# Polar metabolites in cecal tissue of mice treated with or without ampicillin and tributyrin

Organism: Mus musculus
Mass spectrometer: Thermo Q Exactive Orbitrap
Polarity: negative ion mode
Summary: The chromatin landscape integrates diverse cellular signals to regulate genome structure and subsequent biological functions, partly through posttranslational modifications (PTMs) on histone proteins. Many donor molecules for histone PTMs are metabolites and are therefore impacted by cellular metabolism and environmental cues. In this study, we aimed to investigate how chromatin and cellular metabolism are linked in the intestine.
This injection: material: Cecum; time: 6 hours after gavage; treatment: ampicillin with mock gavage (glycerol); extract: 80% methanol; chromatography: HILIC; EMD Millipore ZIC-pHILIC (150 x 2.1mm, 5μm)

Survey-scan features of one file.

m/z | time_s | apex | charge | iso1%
333.028 | 369 | 9.5e4 | - | -
273.073 | 369 | 9.2e4 | - | -
93.009 | 369 | 8.4e4 | - | -
263.044 | 369 | 4.4e4 | - | -
160.063 | 369 | 4.1e4 | - | -
297.127 | 369 | 3.7e4 | 2 | 60
133.060 | 369 | 3.6e4 | - | -
135.031 | 369 | 3.3e4 | - | -
701.173 | 369 | 4.7e4 | 1 | 35
220.065 | 371 | 2.3e5 | - | -
158.082 | 371 | 8.4e4 | - | -
192.067 | 371 | 5.2e4 | - | -
61.008 | 373 | 1.3e5 | - | -
72.998 | 373 | 7.9e4 | - | -
797.461 | 373 | 8.7e4 | - | -
60.931 | 374 | 3.8e4 | - | -
85.066 | 376 | 6.5e4 | - | -
179.038 | 376 | 5.8e4 | - | -
119.976 | 376 | 4.2e4 | - | -
94.981 | 378 | 1.6e5 | - | -
194.013 | 378 | 1.5e5 | - | -
288.113 | 380 | 3.3e4 | - | -
554.327 | 381 | 3.2e5 | 1 | 32
572.338 | 381 | 2.2e5 | 1 | 33
567.318 | 381 | 3.6e4 | - | -
621.268 | 381 | 3.3e4 | 1 | 45
111.009 | 382 | 2.7e5 | - | -
190.054 | 382 | 2.4e5 | - | -
188.093 | 382 | 2.2e5 | 1 | 9
241.119 | 382 | 7.2e4 | - | -
117.020 | 382 | 3.3e4 | - | -
552.311 | 383 | 3.1e5 | - | -
570.322 | 383 | 2.1e5 | 1 | 32
61.008 | 384 | 1.3e5 | - | -
287.611 | 384 | 9.9e4 | - | -
59.971 | 384 | 4.4e4 | - | -
137.940 | 384 | 3.5e4 | - | -
60.931 | 386 | 3.5e4 | - | -
511.327 | 386 | 5.7e4 | 1 | 35
91.030 | 388 | 3.6e5 | 1 | 6
288.619 | 388 | 1.8e5 | 2 | 35
162.067 | 388 | 8.3e4 | - | -
213.089 | 388 | 6.0e4 | - | -
104.026 | 388 | 5.7e4 | - | -
135.068 | 388 | 5.6e4 | - | -
138.031 | 388 | 4.8e4 | - | -
119.061 | 388 | 4.4e4 | - | -
164.046 | 388 | 4.3e4 | - | -
160.063 | 388 | 3.9e4 | - | -
160.052 | 388 | 3.9e4 | - | -
550.296 | 388 | 5.1e4 | - | -
568.306 | 388 | 3.7e4 | - | -
80.025 | 390 | 3.6e4 | - | -
119.025 | 390 | 3.5e4 | - | -
190.073 | 390 | 3.5e4 | - | -
60.962 | 390 | 3.4e4 | - | -
546.286 | 390 | 5.9e4 | 1 | 31
66.010 | 392 | 1.9e5 | - | -
93.009 | 392 | 8.2e4 | - | -
269.045 | 392 | 7.9e4 | - | -
92.026 | 394 | 3.7e5 | - | -
257.078 | 394 | 6.0e4 | - | -
174.078 | 394 | 4.0e4 | - | -
184.063 | 394 | 3.9e4 | - | -
146.055 | 394 | 3.3e4 | - | -
737.311 | 394 | 4.5e4 | 1 | 37
133.041 | 396 | 3.3e4 | - | -
72.998 | 398 | 2.0e5 | - | -
61.008 | 398 | 1.5e5 | - | -
69.009 | 398 | 1.3e5 | - | -
93.009 | 398 | 8.9e4 | - | -
122.036 | 399 | 1.6e5 | - | -
177.078 | 399 | 5.5e4 | - | -
158.047 | 399 | 4.3e4 | - | -
200.094 | 399 | 3.7e4 | - | -
189.078 | 401 | 5.3e4 | - | -
135.031 | 401 | 4.4e4 | - | -
162.078 | 401 | 3.8e4 | - | -
198.078 | 403 | 8.0e4 | - | -
185.083 | 403 | 3.9e4 | - | -
295.609 | 403 | 3.7e4 | - | -
60.977 | 405 | 1.4e5 | - | -
297.243 | 405 | 3.3e4 | - | -
93.009 | 407 | 1.1e5 | - | -
116.035 | 407 | 4.9e4 | - | -
164.047 | 407 | 4.7e4 | - | -
170.082 | 407 | 4.3e4 | - | -
253.050 | 407 | 4.0e4 | - | -
148.063 | 407 | 3.9e4 | - | -
138.020 | 407 | 3.8e4 | - | -
759.289 | 408 | 1.2e5 | 1 | 48
127.040 | 411 | 3.8e4 | - | -
80.965 | 413 | 1.7e5 | - | -
86.033 | 413 | 3.4e4 | - | -
554.284 | 413 | 7.0e4 | 1 | 28
111.009 | 415 | 2.7e5 | - | -
186.113 | 415 | 1.0e5 | 1 | 18
156.067 | 415 | 4.5e4 | - | -
279.127 | 415 | 4.0e4 | - | -
146.028 | 415 | 3.5e4 | - | -
93.009 | 417 | 6.2e4 | - | -
138.031 | 417 | 3.5e4 | - | -
60.962 | 417 | 3.3e4 | - | -
66.010 | 419 | 1.9e5 | - | -
131.036 | 419 | 1.5e5 | - | -
61.009 | 419 | 1.4e5 | - | -
186.078 | 419 | 7.6e4 | - | -
107.038 | 419 | 5.6e4 | - | -
179.038 | 419 | 5.6e4 | - | -
151.007 | 419 | 4.9e4 | - | -
177.078 | 419 | 4.2e4 | - | -
135.031 | 419 | 3.8e4 | - | -
84.020 | 419 | 3.8e4 | - | -
120.020 | 419 | 3.4e4 | - | -
100.041 | 419 | 3.4e4 | - | -
187.062 | 419 | 3.3e4 | - | -
660.343 | 419 | 3.3e4 | 1 | 36
96.970 | 421 | 5.3e4 | - | -
146.046 | 421 | 4.0e4 | - | -
61.008 | 423 | 1.5e5 | - | -
177.023 | 423 | 7.0e4 | - | -
60.978 | 423 | 6.8e4 | - | -
203.997 | 423 | 4.4e4 | - | -
734.443 | 423 | 5.8e4 | 1 | 43
524.244 | 423 | 3.9e4 | 1 | 31
732.427 | 423 | 3.6e4 | 1 | 53
769.199 | 423 | 3.6e4 | 1 | 41
72.999 | 425 | 1.9e5 | - | -
114.936 | 425 | 1.1e5 | - | -
213.976 | 425 | 1.0e5 | - | -
141.019 | 425 | 3.4e4 | - | -
176.039 | 426 | 1.3e5 | - | -
146.028 | 426 | 8.0e4 | - | -
89.044 | 426 | 3.7e4 | - | -
91.030 | 428 | 2.5e5 | - | -
61.008 | 428 | 1.5e5 | - | -
143.035 | 428 | 5.2e4 | - | -
142.051 | 428 | 4.1e4 | - | -
60.931 | 428 | 3.9e4 | - | -
529.284 | 429 | 9.5e4 | - | -
136.991 | 430 | 2.2e5 | - | -
72.999 | 430 | 2.1e5 | - | -
180.034 | 430 | 1.2e5 | - | -
207.051 | 430 | 4.8e4 | - | -
249.063 | 430 | 4.8e4 | - | -
162.067 | 430 | 4.5e4 | - | -
191.057 | 430 | 3.9e4 | - | -
119.061 | 430 | 3.6e4 | - | -
528.264 | 431 | 4.3e4 | 1 | 26
713.353 | 431 | 4.1e4 | 1 | 38
448.041 | 431 | 3.8e4 | 1 | 22
60.977 | 432 | 1.6e5 | - | -
334.077 | 432 | 5.1e4 | - | -
690.329 | 433 | 7.9e4 | 1 | 36
477.177 | 433 | 6.6e4 | 1 | 18
555.169 | 433 | 4.2e4 | 1 | 29
349.002 | 434 | 3.0e5 | - | -
135.044 | 434 | 1.3e5 | - | -
192.034 | 434 | 8.9e4 | - | -
146.072 | 434 | 5.5e4 | - | -
128.942 | 434 | 5.1e4 | - | -
329.085 | 434 | 4.9e4 | - | -
172.063 | 434 | 4.9e4 | - | -
177.078 | 434 | 4.8e4 | - | -
259.076 | 434 | 4.8e4 | - | -
144.067 | 434 | 4.8e4 | - | -
366.014 | 434 | 3.5e4 | - | -
119.025 | 434 | 3.4e4 | - | -
540.176 | 434 | 2.8e5 | - | -
465.106 | 434 | 9.9e4 | - | -
504.222 | 434 | 6.9e4 | 1 | 30
637.161 | 434 | 4.4e4 | 1 | 31
636.289 | 434 | 4.0e4 | 1 | 32
625.273 | 434 | 3.8e4 | 1 | 34
808.270 | 434 | 3.4e4 | 1 | 35
91.030 | 436 | 3.0e5 | - | -
82.030 | 436 | 2.3e5 | - | -
120.057 | 436 | 1.9e5 | - | -
61.009 | 436 | 1.5e5 | - | -
171.068 | 436 | 1.5e5 | - | -
131.036 | 436 | 1.4e5 | - | -
61.997 | 436 | 1.0e5 | - | -
302.066 | 436 | 9.3e4 | - | -
173.083 | 436 | 8.1e4 | - | -
96.057 | 436 | 8.0e4 | - | -
94.005 | 436 | 7.0e4 | - | -
93.046 | 436 | 6.7e4 | - | -
175.062 | 436 | 5.3e4 | - | -
84.029 | 436 | 5.1e4 | - | -
123.020 | 436 | 4.9e4 | - | -
108.040 | 436 | 4.4e4 | - | -
202.051 | 436 | 4.3e4 | - | -
104.026 | 436 | 4.2e4 | - | -
164.047 | 436 | 3.9e4 | - | -
97.004 | 436 | 3.9e4 | - | -
190.073 | 436 | 3.7e4 | - | -
146.036 | 436 | 3.6e4 | - | -
288.071 | 436 | 3.5e4 | - | -
133.060 | 436 | 3.4e4 | - | -
117.020 | 436 | 3.3e4 | - | -
162.078 | 436 | 3.3e4 | - | -
295.609 | 438 | 5.0e4 | - | -
92.007 | 438 | 4.0e4 | - | -
458.262 | 438 | 6.0e4 | 1 | 28
487.198 | 438 | 5.3e4 | 1 | 20
111.009 | 440 | 2.6e5 | - | -
350.005 | 440 | 5.4e4 | - | -
253.051 | 440 | 4.7e4 | - | -
66.010 | 442 | 1.6e5 | - | -
227.104 | 442 | 7.4e4 | - | -
60.931 | 442 | 4.6e4 | - | -
348.102 | 442 | 4.5e4 | - | -
135.068 | 442 | 3.9e4 | - | -
120.020 | 442 | 3.3e4 | - | -
93.046 | 444 | 8.6e4 | - | -
202.072 | 444 | 6.4e4 | - | -
194.049 | 444 | 4.0e4 | - | -
61.054 | 444 | 3.6e4 | - | -
525.271 | 444 | 4.7e4 | 1 | 35
578.247 | 446 | 1.2e5 | 1 | 29
505.099 | 446 | 8.3e4 | 1 | 28
91.040 | 449 | 2.5e5 | - | -
61.008 | 449 | 1.5e5 | - | -
288.619 | 449 | 9.3e4 | 2 | 46
117.056 | 449 | 8.6e4 | - | -
111.009 | 451 | 2.6e5 | - | -
164.986 | 453 | 3.1e5 | - | -
91.030 | 453 | 1.9e5 | - | -
60.931 | 453 | 4.3e4 | - | -
117.997 | 453 | 3.5e4 | - | -
60.962 | 453 | 3.4e4 | - | -
468.104 | 454 | 1.0e5 | - | -
82.041 | 455 | 3.4e5 | - | -
738.208 | 455 | 5.4e4 | 1 | 41
111.009 | 457 | 2.9e5 | - | -
238.075 | 457 | 4.2e4 | - | -
441.210 | 457 | 1.2e5 | 1 | 21
60.977 | 459 | 1.5e5 | - | -
193.050 | 459 | 1.0e5 | - | -
76.970 | 459 | 3.9e4 | - | -
463.192 | 459 | 4.6e4 | 1 | 24
72.999 | 461 | 2.1e5 | - | -
126.031 | 461 | 1.1e5 | - | -
122.036 | 461 | 9.8e4 | - | -
177.078 | 461 | 4.6e4 | - | -
172.063 | 461 | 4.4e4 | - | -
107.038 | 461 | 3.5e4 | - | -
82.954 | 463 | 2.7e5 | - | -
61.008 | 463 | 1.5e5 | - | -
181.072 | 463 | 6.4e4 | - | -
116.025 | 463 | 5.3e4 | - | -
283.061 | 463 | 4.3e4 | - | -
84.991 | 465 | 8.8e4 | - | -
135.066 | 465 | 5.5e4 | - | -
61.024 | 465 | 3.3e4 | - | -
115.040 | 467 | 2.2e5 | - | -
164.058 | 467 | 6.2e4 | - | -
112.972 | 467 | 4.1e4 | - | -
615.220 | 467 | 9.0e4 | 1 | 34
596.277 | 467 | 4.1e4 | 2 | 74
114.936 | 469 | 7.3e4 | - | -
124.040 | 469 | 3.3e4 | - | -
128.010 | 470 | 3.1e5 | - | -
93.009 | 470 | 6.9e4 | - | -
299.047 | 470 | 6.5e4 | - | -
245.060 | 470 | 4.8e4 | - | -
108.040 | 470 | 4.0e4 | - | -
61.024 | 470 | 3.7e4 | - | -
464.171 | 471 | 6.6e4 | 1 | 18
94.981 | 472 | 1.7e5 | - | -
159.030 | 472 | 4.7e4 | - | -
61.008 | 474 | 1.6e5 | - | -
355.045 | 474 | 9.1e4 | - | -
112.017 | 474 | 3.3e4 | - | -
75.009 | 476 | 1.6e5 | - | -
131.036 | 476 | 1.4e5 | - | -
114.056 | 476 | 8.8e4 | - | -
93.009 | 476 | 6.6e4 | - | -
213.089 | 476 | 5.5e4 | - | -
198.078 | 476 | 5.4e4 | - | -
161.083 | 476 | 4.7e4 | - | -
192.034 | 476 | 4.1e4 | - | -
191.057 | 476 | 4.0e4 | - | -
190.073 | 476 | 3.9e4 | - | -
140.047 | 476 | 3.8e4 | - | -
60.962 | 476 | 3.6e4 | - | -
138.031 | 476 | 3.4e4 | - | -
57.034 | 478 | 1.7e5 | - | -
123.020 | 478 | 3.9e4 | - | -
451.090 | 479 | 4.6e4 | - | -
535.182 | 479 | 3.3e4 | 1 | 30
84.951 | 480 | 2.6e5 | - | -
73.000 | 480 | 2.2e5 | - | -
279.039 | 480 | 1.9e5 | 1 | 11
110.025 | 480 | 9.5e4 | - | -
69.009 | 480 | 8.5e4 | - | -
114.936 | 480 | 8.2e4 | - | -
59.025 | 480 | 8.0e4 | - | -
103.004 | 480 | 5.8e4 | - | -
329.021 | 480 | 5.3e4 | - | -
67.030 | 480 | 5.1e4 | - | -
200.002 | 480 | 4.7e4 | - | -
103.015 | 480 | 4.6e4 | - | -
139.051 | 480 | 3.5e4 | - | -
494.122 | 480 | 1.7e5 | - | -
481.194 | 480 | 1.6e5 | 1 | 26
442.079 | 480 | 1.2e5 | - | -
509.114 | 480 | 5.9e4 | 1 | 21
525.088 | 480 | 5.3e4 | 1 | 17
567.277 | 480 | 4.2e4 | 1 | 25
311.049 | 482 | 6.8e4 | - | -
133.014 | 482 | 6.2e4 | - | -
265.044 | 482 | 4.2e4 | - | -
244.059 | 482 | 3.6e4 | - | -
104.026 | 482 | 3.5e4 | - | -
454.150 | 482 | 1.3e5 | 1 | 19
306.058 | 484 | 2.1e5 | - | -
116.929 | 484 | 1.8e5 | - | -
327.024 | 484 | 1.8e5 | - | -
61.008 | 484 | 1.6e5 | - | -
251.078 | 484 | 1.6e5 | 1 | 13
200.056 | 484 | 7.2e4 | - | -
220.028 | 484 | 5.5e4 | - | -
112.017 | 484 | 5.3e4 | - | -
435.089 | 484 | 3.6e4 | - | -
414.090 | 484 | 3.5e4 | - | -
162.023 | 486 | 2.2e5 | - | -
166.030 | 486 | 4.1e4 | - | -
60.978 | 488 | 7.9e4 | - | -
245.078 | 488 | 7.6e4 | - | -
123.902 | 488 | 5.8e4 | - | -
214.478 | 488 | 5.8e4 | - | -
60.962 | 488 | 4.0e4 | - | -
172.098 | 488 | 3.6e4 | - | -
136.007 | 490 | 5.3e4 | - | -
122.025 | 490 | 4.9e4 | - | -
160.025 | 490 | 3.5e4 | - | -
73.000 | 492 | 2.0e5 | - | -
379.101 | 492 | 1.0e5 | - | -
114.936 | 492 | 6.7e4 | - | -
345.228 | 492 | 4.9e4 | - | -
60.931 | 492 | 4.0e4 | - | -
61.054 | 492 | 3.5e4 | - | -
163.018 | 494 | 1.7e5 | - | -
60.978 | 494 | 1.5e5 | - | -
185.012 | 494 | 5.1e4 | - | -
647.316 | 494 | 5.0e4 | - | -
483.105 | 494 | 3.6e4 | - | -
213.976 | 495 | 3.0e5 | - | -
91.030 | 495 | 2.9e5 | - | -
171.068 | 495 | 1.5e5 | - | -
157.052 | 495 | 1.3e5 | - | -
150.067 | 495 | 1.3e5 | - | -
203.019 | 495 | 9.0e4 | - | -
93.009 | 495 | 8.7e4 | - | -
175.062 | 495 | 8.3e4 | - | -
213.089 | 495 | 7.2e4 | - | -
146.072 | 495 | 6.9e4 | - | -
172.063 | 495 | 6.9e4 | - | -
107.038 | 495 | 4.7e4 | - | -
146.036 | 495 | 4.2e4 | - | -
120.020 | 495 | 4.0e4 | - | -
158.047 | 495 | 3.7e4 | - | -
73.000 | 497 | 2.0e5 | - | -
61.008 | 497 | 1.4e5 | - | -
137.036 | 497 | 9.9e4 | - | -
217.119 | 497 | 9.1e4 | - | -
217.016 | 497 | 4.0e4 | - | -
294.993 | 499 | 1.9e5 | - | -
136.028 | 499 | 1.9e5 | - | -
204.066 | 499 | 9.2e4 | - | -
124.007 | 499 | 4.1e4 | - | -
251.104 | 499 | 3.3e4 | - | -
293.052 | 501 | 2.4e5 | 1 | 13
90.010 | 501 | 1.0e5 | - | -
309.026 | 501 | 9.8e4 | - | -
346.119 | 501 | 9.1e4 | - | -
150.031 | 501 | 4.6e4 | - | -
447.094 | 502 | 1.2e5 | 1 | 24
145.052 | 503 | 3.7e5 | - | -
121.052 | 503 | 2.1e5 | - | -
118.041 | 503 | 1.7e5 | - | -
133.052 | 503 | 1.6e5 | - | -
131.036 | 503 | 1.6e5 | - | -
148.052 | 503 | 1.5e5 | - | -
159.068 | 503 | 1.5e5 | - | -
163.063 | 503 | 1.4e5 | - | -
186.078 | 503 | 1.1e5 | - | -
60.978 | 503 | 1.0e5 | - | -
170.997 | 503 | 9.1e4 | - | -
134.072 | 503 | 7.1e4 | - | -
97.041 | 503 | 6.2e4 | - | -
177.078 | 503 | 5.7e4 | - | -
193.050 | 503 | 5.7e4 | - | -
198.078 | 503 | 5.3e4 | - | -
162.078 | 503 | 5.1e4 | - | -
116.025 | 503 | 4.9e4 | - | -
202.073 | 503 | 4.8e4 | - | -
161.083 | 503 | 4.7e4 | - | -
100.041 | 503 | 4.6e4 | - | -
